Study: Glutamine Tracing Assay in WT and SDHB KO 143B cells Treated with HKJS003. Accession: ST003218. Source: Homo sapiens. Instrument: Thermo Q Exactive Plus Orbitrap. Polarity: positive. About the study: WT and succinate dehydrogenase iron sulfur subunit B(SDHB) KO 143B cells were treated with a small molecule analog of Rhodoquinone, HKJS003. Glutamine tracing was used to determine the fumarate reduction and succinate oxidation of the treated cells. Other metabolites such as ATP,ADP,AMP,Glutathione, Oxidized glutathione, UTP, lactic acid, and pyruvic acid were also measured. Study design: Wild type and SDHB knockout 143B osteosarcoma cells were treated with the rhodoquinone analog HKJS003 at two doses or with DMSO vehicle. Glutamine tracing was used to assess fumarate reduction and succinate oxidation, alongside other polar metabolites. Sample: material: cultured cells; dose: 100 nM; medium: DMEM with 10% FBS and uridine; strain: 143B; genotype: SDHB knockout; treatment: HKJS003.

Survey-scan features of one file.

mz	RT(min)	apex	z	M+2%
631.069	9.27	2.1e5	1	-
260.053	9.27	1.7e5	-	-
133.105	9.27	9.6e4	-	-
276.119	9.27	7.4e4	-	-
414.038	9.27	6.2e4	-	-
388.181	9.27	5.3e4	-	-
426.991	9.29	6.8e4	-	-
652.053	9.29	6.3e4	-	-
183.992	9.29	4.0e4	-	-
526.431	9.29	3.8e4	-	-
284.127	9.29	3.6e4	-	-
288.147	9.32	3.0e5	-	-
289.144	9.32	1.9e5	-	-
376.053	9.32	1.2e5	-	-
214.969	9.32	1.2e5	-	-
261.078	9.32	8.9e4	-	-
561.198	9.32	5.7e4	-	-
269.114	9.32	5.1e4	-	-
202.108	9.32	4.1e4	-	-
429.034	9.32	3.4e4	-	-
664.117	9.32	3.4e4	-	-
235.092	9.34	8.2e4	-	-
283.130	9.34	7.1e4	-	-
270.136	9.34	6.7e4	-	-
398.035	9.34	6.5e4	-	-
82.014	9.34	5.4e4	-	-
234.108	9.34	4.4e4	-	-
156.133	9.34	4.3e4	-	-
120.091	9.34	3.9e4	-	-
241.031	9.37	1.8e5	-	-
196.010	9.37	1.6e5	-	-
279.686	9.37	1.0e5	-	-
262.103	9.37	8.8e4	-	-
158.986	9.37	6.5e4	-	-
232.095	9.37	5.8e4	-	-
140.986	9.37	5.2e4	-	-
81.070	9.37	4.3e4	-	-
183.169	9.37	3.5e4	-	-
236.165	9.37	3.4e4	-	-
399.145	9.39	5.3e5	1	-
231.098	9.39	3.6e5	-	-
275.171	9.39	2.3e5	-	-
259.129	9.39	2.3e5	-	-
330.073	9.39	2.2e5	-	-
112.112	9.39	1.5e5	-	-
389.121	9.39	1.0e5	-	-
284.033	9.39	1.0e5	-	-
460.206	9.39	9.7e4	-	-
157.074	9.39	6.9e4	-	-
402.136	9.39	6.3e4	-	-
379.076	9.39	5.7e4	-	-
117.139	9.39	5.7e4	-	-
256.068	9.39	5.4e4	-	-
169.170	9.39	3.8e4	-	-
129.068	9.39	3.6e4	-	-
304.138	9.41	5.1e5	-	-
283.153	9.41	2.5e5	-	-
129.139	9.41	2.3e5	-	-
284.172	9.41	2.0e5	-	-
315.095	9.41	1.9e5	-	-
222.029	9.41	1.9e5	-	-
281.153	9.41	1.7e5	-	-
280.150	9.41	1.5e5	-	-
250.051	9.41	1.5e5	-	-
482.188	9.41	1.5e5	-	-
225.173	9.41	1.3e5	-	-
321.103	9.41	1.3e5	-	-
203.223	9.41	1.1e5	-	-
436.075	9.41	1.1e5	-	-
320.112	9.41	1.0e5	-	-
487.204	9.41	8.3e4	-	-
191.067	9.41	7.4e4	-	-
326.120	9.41	7.3e4	-	-
281.111	9.41	6.6e4	-	-
192.088	9.41	5.9e4	-	-
518.156	9.41	4.9e4	-	-
213.124	9.41	4.8e4	-	-
97.992	9.41	4.2e4	-	-
513.140	9.41	4.0e4	-	-
262.151	9.44	5.8e5	1	16
204.135	9.44	4.3e5	-	-
335.090	9.44	2.8e5	-	-
234.077	9.44	2.5e5	-	-
289.162	9.44	1.9e5	-	-
336.087	9.44	1.5e5	-	-
303.178	9.44	1.5e5	-	-
312.178	9.44	1.5e5	-	-
261.156	9.44	1.1e5	-	-
347.167	9.44	1.0e5	-	-
128.954	9.44	9.5e4	-	-
228.037	9.44	9.3e4	-	-
274.990	9.44	8.7e4	-	-
89.108	9.44	8.1e4	-	-
176.069	9.44	7.6e4	-	-
178.059	9.44	7.0e4	-	-
310.189	9.44	6.9e4	-	-
278.136	9.44	6.8e4	-	-
400.143	9.44	6.5e4	-	-
193.085	9.44	6.0e4	-	-
351.064	9.44	5.9e4	-	-
